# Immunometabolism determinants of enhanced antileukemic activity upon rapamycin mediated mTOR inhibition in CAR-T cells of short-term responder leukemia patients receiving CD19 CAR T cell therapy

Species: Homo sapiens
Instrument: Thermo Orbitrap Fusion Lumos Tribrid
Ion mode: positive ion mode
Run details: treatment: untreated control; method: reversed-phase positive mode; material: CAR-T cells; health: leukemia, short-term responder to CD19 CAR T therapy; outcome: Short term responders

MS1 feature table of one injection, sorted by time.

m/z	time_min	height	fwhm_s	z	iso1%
297.083	0.06	6.4e6	2	1	17
299.062	0.06	2.7e6	2	1	26
113.964	0.07	2.7e7	6	-	-
158.961	0.07	2.4e7	8	-	-
182.985	0.07	1.3e7	8	-	-
186.956	0.07	1.1e7	8	-	-
159.969	0.07	8.1e6	6	-	-
184.986	0.07	4.7e6	5	-	-
130.966	0.07	2.7e6	11	-	-
268.246	0.08	3.0e6	57	-	-
158.961	0.26	1.2e7	26	-	-
139.982	0.26	4.8e6	49	-	-
141.959	0.34	8.2e6	7	-	-
141.959	0.48	7.3e6	3	-	-
141.959	0.65	7.3e6	5	-	-
141.959	0.79	7.5e6	12	-	-
105.003	0.87	2.7e6	2	-	-
132.998	0.89	2.9e6	3	-	-
129.020	0.90	3.7e6	2	1	9
128.019	0.92	3.1e7	6	1	3
110.009	0.92	2.2e7	6	1	3
151.035	0.92	1.1e7	7	1	4
105.003	0.92	5.0e6	5	1	1
139.982	0.92	3.9e6	6	-	-
129.020	0.92	3.9e6	6	1	9
111.009	0.92	2.9e6	6	1	6
125.986	0.92	2.7e6	7	-	-
371.101	0.93	3.2e7	22	1	31
355.070	0.93	6.4e6	22	1	28
223.064	0.94	3.1e6	19	-	-
272.944	0.98	5.9e6	4	1	16
408.919	0.98	3.9e6	4	1	20
204.957	0.98	3.7e6	4	1	12
340.932	0.98	3.5e6	4	1	16
476.907	0.98	2.6e6	4	1	22
612.882	0.99	3.0e6	4	1	26
748.856	0.99	2.8e6	4	1	25
680.869	0.99	2.8e6	4	1	26
544.894	0.99	2.7e6	4	1	25
816.844	0.99	2.4e6	4	1	33
1280.753	1.05	3.7e6	6	-	-
532.895	1.05	3.4e6	6	-	-
1048.124	1.05	3.1e6	5	-	-
1076.792	1.06	9.2e6	5	1	18
1246.762	1.06	5.1e6	5	1	25
703.365	1.06	5.1e6	6	-	-
805.346	1.06	4.8e6	6	-	-
975.314	1.06	4.5e6	6	2	121
1009.308	1.06	4.0e6	6	-	-
1077.295	1.06	3.0e6	6	-	-
1070.786	1.06	2.7e6	6	-	-
1116.111	1.06	2.6e6	4	-	-
1119.275	1.06	2.6e6	5	2	67
1161.435	1.06	2.5e6	4	-	-
1179.275	1.06	2.3e6	6	2	77
294.939	1.07	3.1e7	8	1	5
974.812	1.07	2.9e7	6	1	19
736.857	1.07	2.1e7	6	1	14
600.883	1.07	2.0e7	6	1	10
804.845	1.07	1.8e7	6	1	13
1042.800	1.07	1.8e7	6	1	19
872.832	1.07	1.7e7	5	1	13
940.819	1.07	1.3e7	6	1	17
1008.805	1.07	1.3e7	6	1	16
1110.787	1.07	1.2e7	6	1	20
1016.793	1.07	9.3e6	5	1	29
1144.779	1.07	8.0e6	5	1	17
1118.773	1.07	7.0e6	5	1	25
1178.774	1.07	6.8e6	6	1	26
1084.780	1.07	6.6e6	6	1	32
737.359	1.07	5.5e6	5	2	53
669.372	1.07	5.5e6	5	2	52
1186.761	1.07	5.3e6	5	1	28
771.353	1.07	5.3e6	6	-	-
635.378	1.07	5.3e6	6	-	-
907.327	1.07	5.1e6	6	2	145
1212.765	1.07	5.0e6	5	1	20
601.384	1.07	4.1e6	6	2	49
1043.301	1.07	4.0e6	6	2	84
873.333	1.07	3.9e6	6	2	58
915.314	1.07	3.7e6	6	2	76
1025.462	1.07	3.7e6	5	-	-
1160.754	1.07	3.7e6	4	1	55
219.083	1.07	3.6e6	6	-	-
1121.436	1.07	3.1e6	4	-	-
1017.294	1.07	3.1e6	5	2	87
1262.735	1.07	3.0e6	5	1	39
980.137	1.07	2.9e6	5	-	-
1348.739	1.07	2.8e6	6	-	-
1111.288	1.07	2.6e6	6	2	87
957.475	1.07	2.6e6	5	-	-
1098.774	1.07	2.6e6	4	-	-
1288.742	1.07	2.5e6	5	-	-
1166.760	1.07	2.5e6	5	-	-
1093.449	1.07	2.5e6	5	-	-
1322.735	1.07	2.3e6	5	-	-
1356.728	1.07	2.2e6	6	-	-
1144.098	1.07	2.2e6	4	-	-
430.914	1.08	1.2e8	7	1	8
702.864	1.08	1.0e8	6	1	11
634.876	1.08	9.3e7	6	1	9
362.926	1.08	8.9e7	8	1	6
566.889	1.08	8.8e7	6	1	8
770.851	1.08	8.5e7	7	1	13
838.838	1.08	8.0e7	6	1	14
498.901	1.08	7.8e7	7	1	9
906.825	1.08	4.8e7	6	1	15
668.870	1.08	2.7e7	6	1	11
676.857	1.08	1.9e7	6	1	17
744.845	1.08	1.9e7	5	1	18
710.851	1.08	1.8e7	6	1	20
812.832	1.08	1.8e7	5	1	17
642.863	1.08	1.8e7	6	1	16
778.838	1.08	1.7e7	6	1	19
608.870	1.08	1.4e7	6	1	20
846.825	1.08	1.3e7	6	1	26
880.819	1.08	1.3e7	6	1	22
914.812	1.08	1.2e7	5	1	23
990.787	1.08	1.2e7	5	1	22
948.806	1.08	1.1e7	6	1	25
982.800	1.08	1.1e7	5	1	32
1058.773	1.08	8.3e6	5	1	31
574.876	1.08	8.1e6	6	1	17
1050.787	1.08	7.7e6	5	1	27
1126.761	1.08	6.0e6	5	1	27
1152.767	1.08	5.6e6	5	1	36
711.352	1.08	5.1e6	5	2	73
941.321	1.08	4.9e6	6	1	15
839.340	1.08	4.8e6	6	-	-
1220.755	1.08	4.5e6	5	1	23
643.365	1.08	4.5e6	5	2	66
847.327	1.08	4.4e6	5	2	79
779.340	1.08	4.3e6	6	2	73
881.320	1.08	4.2e6	5	2	69
1194.748	1.08	4.2e6	5	1	41
1092.767	1.08	4.0e6	5	1	55
949.308	1.08	3.9e6	5	2	73
677.358	1.08	3.8e6	5	2	88
983.301	1.08	3.6e6	5	2	94
1002.800	1.08	3.4e6	6	-	-
1254.748	1.08	3.2e6	5	1	37
1145.282	1.08	3.1e6	5	-	-
1030.787	1.08	2.9e6	4	-	-
197.101	1.08	2.9e6	5	-	-
609.371	1.08	2.8e6	6	2	105
1076.111	1.08	2.7e6	4	-	-
1314.749	1.08	2.7e6	6	-	-
1330.722	1.08	2.7e6	5	1	54
985.462	1.08	2.7e6	4	-	-
1053.449	1.08	2.7e6	4	-	-
1051.288	1.08	2.6e6	6	2	80
567.391	1.08	2.4e6	6	-	-
1008.125	1.08	2.3e6	6	-	-
923.301	1.08	2.3e6	4	2	144
1025.281	1.08	2.2e6	3	2	124
226.952	1.09	3.0e8	8	1	4
158.964	1.09	5.5e7	8	1	2
446.888	1.09	3.3e7	5	1	7
718.837	1.09	2.9e7	5	1	16
786.825	1.09	2.6e7	5	1	17
650.850	1.09	2.5e7	5	1	16
854.812	1.09	2.3e7	5	1	18
582.863	1.09	2.2e7	5	1	11
514.875	1.09	2.1e7	5	1	9
922.799	1.09	1.6e7	5	1	21
684.844	1.09	9.4e6	4	1	28
752.831	1.09	8.3e6	5	1	27
888.806	1.09	7.8e6	4	1	25
820.819	1.09	6.7e6	5	-	-
616.856	1.09	6.4e6	5	1	26
956.793	1.09	5.5e6	5	-	-
745.346	1.09	5.2e6	6	2	68
1024.780	1.09	5.0e6	5	1	56
813.333	1.09	4.5e6	6	2	68
896.793	1.09	3.7e6	4	1	34
760.819	1.09	3.4e6	5	1	35
828.806	1.09	3.0e6	4	1	33
1081.436	1.09	2.4e6	3	-	-
242.926	1.10	6.7e7	5	1	4
378.900	1.10	2.6e7	6	1	6
310.913	1.10	1.3e7	6	-	-
174.938	1.10	6.6e6	5	-	-
462.862	1.10	5.3e6	4	-	-
258.899	1.10	4.8e6	5	-	-
802.799	1.10	4.6e6	4	1	18
734.812	1.10	4.5e6	4	-	-
662.936	1.10	4.5e6	3	-	-
764.916	1.10	4.3e6	3	-	-
870.786	1.10	4.2e6	4	-	-
832.904	1.10	4.0e6	3	-	-
394.874	1.10	4.0e6	4	-	-
798.910	1.10	3.8e6	3	-	-
530.849	1.10	3.6e6	4	-	-
976.865	1.10	3.5e6	3	-	-
726.825	1.10	3.4e6	4	1	30
900.891	1.10	3.2e6	3	-	-
908.878	1.10	3.1e6	3	-	-
938.773	1.10	3.0e6	4	-	-
794.812	1.10	3.0e6	4	-	-
862.799	1.10	2.8e6	4	-	-
